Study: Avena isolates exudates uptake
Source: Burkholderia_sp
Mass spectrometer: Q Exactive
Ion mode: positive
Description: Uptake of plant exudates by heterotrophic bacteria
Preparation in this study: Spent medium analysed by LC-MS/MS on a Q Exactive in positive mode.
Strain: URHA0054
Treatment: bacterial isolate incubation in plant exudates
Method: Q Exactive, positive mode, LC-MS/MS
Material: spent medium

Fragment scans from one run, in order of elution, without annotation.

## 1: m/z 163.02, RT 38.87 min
m/z	norm. int.
105.0342	252
121.0079	70
139.0190	57
163.0184	1000

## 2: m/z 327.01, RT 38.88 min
m/z	norm. int.
77.8787	39
98.9849	1000
135.8690	48
174.9926	521
218.1749	44
251.0014	210

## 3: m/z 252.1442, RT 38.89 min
m/z	norm. int.
69.0348	54
98.9851	552
104.1077	310
107.9529	38
115.0066	35
252.1443	1000

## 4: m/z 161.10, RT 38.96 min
m/z	norm. int.
54.0620	46
119.0195	260
133.0651	125
137.0301	55
161.0968	1000

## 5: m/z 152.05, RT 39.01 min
m/z	norm. int.
58.0662	113
58.9445	17
59.0741	173
62.8984	14
74.8932	15
105.0786	19
107.0853	20
110.9655	17
152.0478	1000

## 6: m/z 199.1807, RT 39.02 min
m/z	norm. int.
69.0708	139
74.0974	1000
83.0865	32
100.0763	319
111.1173	252
199.1814	769

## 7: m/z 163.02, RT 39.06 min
m/z	norm. int.
55.0154	33
105.0342	225
121.0084	62
139.0183	67
142.1583	49
163.0189	1000

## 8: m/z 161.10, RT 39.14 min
m/z	norm. int.
50.0658	48
116.8431	63
119.0194	367
131.1279	56
133.0654	93
137.0300	87
151.9547	53
161.0965	1000

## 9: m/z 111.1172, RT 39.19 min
m/z	norm. int.
55.0552	322
69.0708	1000
83.0502	93
83.0610	75

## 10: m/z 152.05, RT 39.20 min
m/z	norm. int.
58.0662	149
59.0739	182
69.8989	13
107.0861	18
152.0476	1000

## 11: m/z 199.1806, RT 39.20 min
m/z	norm. int.
69.0708	213
74.0974	1000
95.0615	32
100.0765	273
111.1171	234
175.9853	36
199.1815	680

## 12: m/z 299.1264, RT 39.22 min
m/z	norm. int.
57.0711	57
130.9389	536
153.0136	168
187.0017	1000
243.0642	79

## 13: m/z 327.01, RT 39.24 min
m/z	norm. int.
60.0037	35
65.8989	34
98.9849	1000
174.9923	482
251.0008	216

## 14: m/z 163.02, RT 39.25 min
m/z	norm. int.
105.0342	313
139.0186	100
156.0909	49
163.0185	1000

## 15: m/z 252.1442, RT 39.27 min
m/z	norm. int.
59.0503	53
69.0346	48
98.9850	575
104.1075	435
157.0164	50
184.8580	47
252.1446	1000

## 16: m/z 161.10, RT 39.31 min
m/z	norm. int.
88.0766	63
89.9795	82
119.0196	402
133.0659	128
161.0966	1000

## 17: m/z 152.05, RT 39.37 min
m/z	norm. int.
58.0662	103
59.0741	176
70.0409	14
107.0862	19
152.0478	1000

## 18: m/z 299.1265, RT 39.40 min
m/z	norm. int.
57.0709	41
114.9620	38
119.9563	32
130.9390	460
153.0132	43
187.0016	1000
243.0651	122

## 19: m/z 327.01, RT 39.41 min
m/z	norm. int.
52.0142	35
74.0472	43
74.1018	40
98.9851	1000
116.9963	49
174.9928	589
187.1045	44
251.0007	272
286.0236	45

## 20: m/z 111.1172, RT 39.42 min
m/z	norm. int.
55.0553	373
69.0709	1000
83.0499	71

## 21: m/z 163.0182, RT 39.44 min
m/z	norm. int.
83.9971	46
86.9701	45
102.8750	48
105.0343	364
121.0081	69
139.0187	50
145.8573	40
163.0188	1000

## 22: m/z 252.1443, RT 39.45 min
m/z	norm. int.
56.0785	30
59.9006	35
75.0825	35
98.1373	36
98.9849	589
104.1077	344
174.9932	58
252.1444	1000

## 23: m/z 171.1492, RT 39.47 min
m/z	norm. int.
72.0454	307
83.0864	26
89.0718	553
171.1497	1000

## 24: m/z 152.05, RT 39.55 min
m/z	norm. int.
58.0662	165
59.0741	194
86.9747	15
152.0477	1000

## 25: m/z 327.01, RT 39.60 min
m/z	norm. int.
98.9849	1000
174.9926	530
222.1536	42
251.0009	173

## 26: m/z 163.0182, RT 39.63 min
m/z	norm. int.
63.0518	42
78.0416	39
102.9066	41
105.0343	286
139.0182	92
163.0185	1000

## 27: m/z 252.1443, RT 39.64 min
m/z	norm. int.
98.9849	599
104.1075	304
132.1023	64
212.8774	52
252.1441	1000

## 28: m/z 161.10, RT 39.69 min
m/z	norm. int.
101.0605	68
110.9434	71
119.0198	331
133.0655	131
158.9024	67
161.0969	1000

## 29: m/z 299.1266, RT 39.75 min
m/z	norm. int.
130.9389	352
153.0143	67
187.0017	1000
212.8621	30
243.0643	154

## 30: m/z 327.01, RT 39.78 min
m/z	norm. int.
98.9849	1000
115.8445	45
174.9929	508
184.9255	48
251.0007	206
257.9274	50

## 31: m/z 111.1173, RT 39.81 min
m/z	norm. int.
55.0552	149
69.0709	1000
83.0500	83
83.0611	82

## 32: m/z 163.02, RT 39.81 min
m/z	norm. int.
69.9354	38
102.1352	40
105.0344	249
135.0811	47
139.0182	56
145.0662	64
163.0190	1000

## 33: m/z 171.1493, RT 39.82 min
m/z	norm. int.
72.0454	222
83.0863	27
89.0718	517
114.9626	25
171.1497	1000

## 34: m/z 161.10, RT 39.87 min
m/z	norm. int.
51.9793	43
88.0766	73
119.0195	296
133.0654	67
161.0966	1000

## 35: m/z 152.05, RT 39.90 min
m/z	norm. int.
58.0663	122
59.0741	175
73.9423	15
92.9883	15
107.0870	20
152.0478	1000

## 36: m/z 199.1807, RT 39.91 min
m/z	norm. int.
69.0708	152
74.0974	1000
100.0764	350
111.1176	190
199.1814	804

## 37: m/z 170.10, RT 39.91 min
m/z	norm. int.
72.0455	195
89.0718	435
93.0584	26
114.9624	69
170.0969	1000

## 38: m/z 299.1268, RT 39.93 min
m/z	norm. int.
57.0709	58
105.0707	48
130.9390	363
153.0139	141
161.8761	35
187.0017	1000
212.8598	38
240.2800	42
243.0640	157

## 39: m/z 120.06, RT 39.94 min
m/z	norm. int.
65.0399	65
91.0553	228
92.0593	54
120.0564	1000

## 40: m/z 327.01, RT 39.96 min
m/z	norm. int.
98.9849	1000
116.0925	42
129.0424	37
174.9929	514
182.0775	40
244.9344	41
251.0019	72

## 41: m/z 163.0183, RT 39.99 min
m/z	norm. int.
54.0776	45
84.9231	52
105.0343	282
121.0083	83
139.0186	69
163.0189	1000

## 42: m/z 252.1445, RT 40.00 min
m/z	norm. int.
59.0502	62
98.9850	529
104.1077	341
123.9338	38
247.0730	38
252.1443	1000

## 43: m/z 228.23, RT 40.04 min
m/z	norm. int.
55.0554	29
72.0739	30
83.0865	122
89.9860	30
114.9618	117
228.2330	1000

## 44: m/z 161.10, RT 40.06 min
m/z	norm. int.
50.9868	46
67.9277	48
119.0198	262
119.0857	59
127.9560	54
133.0650	121
144.8945	66
161.0966	1000

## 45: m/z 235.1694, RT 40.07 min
m/z	norm. int.
57.0709	20
74.9469	17
89.9486	19
111.0904	17
118.0095	19
128.9541	103
179.1072	87
187.0488	17
235.1700	1000

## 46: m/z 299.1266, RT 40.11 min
m/z	norm. int.
81.9625	31
130.9391	449
136.8680	37
153.0137	64
164.1288	41
169.1359	31
187.0016	1000
218.7847	36
243.0644	159
268.8853	35

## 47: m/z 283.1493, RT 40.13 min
m/z	norm. int.
50.8972	55
59.0585	61
111.9745	76
114.9619	1000
171.0245	265
206.0784	91
212.8590	79

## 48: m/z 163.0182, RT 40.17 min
m/z	norm. int.
57.0855	31
105.0344	103
139.0182	59
145.0660	48
163.0185	1000

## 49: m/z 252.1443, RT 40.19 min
m/z	norm. int.
70.0136	38
77.9506	48
98.9849	673
104.1077	404
132.1021	55
165.1909	40
174.9927	44
252.1446	1000

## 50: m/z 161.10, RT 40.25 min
m/z	norm. int.
119.0196	345
133.0652	114
161.0964	1000

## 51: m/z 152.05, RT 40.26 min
m/z	norm. int.
58.0662	130
59.0740	217
80.8771	17
109.0652	17
134.0607	17
152.0477	1000

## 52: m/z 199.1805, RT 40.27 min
m/z	norm. int.
69.0709	192
74.0973	1000
100.0764	315
111.1171	239
199.1815	743

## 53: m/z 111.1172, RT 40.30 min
m/z	norm. int.
55.0554	320
69.0709	1000
78.0489	56
83.0617	69

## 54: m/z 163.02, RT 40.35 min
m/z	norm. int.
105.0343	237
133.0071	39
139.0188	49
163.0186	1000

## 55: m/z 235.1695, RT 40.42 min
m/z	norm. int.
50.9674	15
69.8983	16
77.0535	16
77.9068	19
128.9540	44
144.9934	99
150.0634	42
156.9200	21
179.1072	109
179.1611	22
206.1259	78
235.1700	1000

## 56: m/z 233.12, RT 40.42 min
m/z	norm. int.
69.0346	43
121.0295	46
144.9935	117
149.0603	772
150.0638	44
205.1231	1000
206.1262	84
233.1181	592

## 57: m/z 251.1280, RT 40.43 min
m/z	norm. int.
98.9850	200
104.1076	38
149.0600	261
205.1232	470
206.1267	44
233.1180	1000
234.1215	103

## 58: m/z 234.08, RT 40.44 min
m/z	norm. int.
69.0345	61
112.0740	75
121.0290	52
144.9935	333
149.0603	776
150.0638	131
205.1231	1000
206.1265	277
234.0776	446

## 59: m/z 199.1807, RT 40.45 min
m/z	norm. int.
69.0709	189
74.0974	1000
95.0613	44
100.0765	300
111.1177	261
199.1817	805

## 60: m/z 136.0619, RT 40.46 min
m/z	norm. int.
81.0709	8
88.0446	7
91.0550	9
95.0865	12
109.0655	8
109.1018	11
117.8425	7
119.0357	7
136.0623	1000
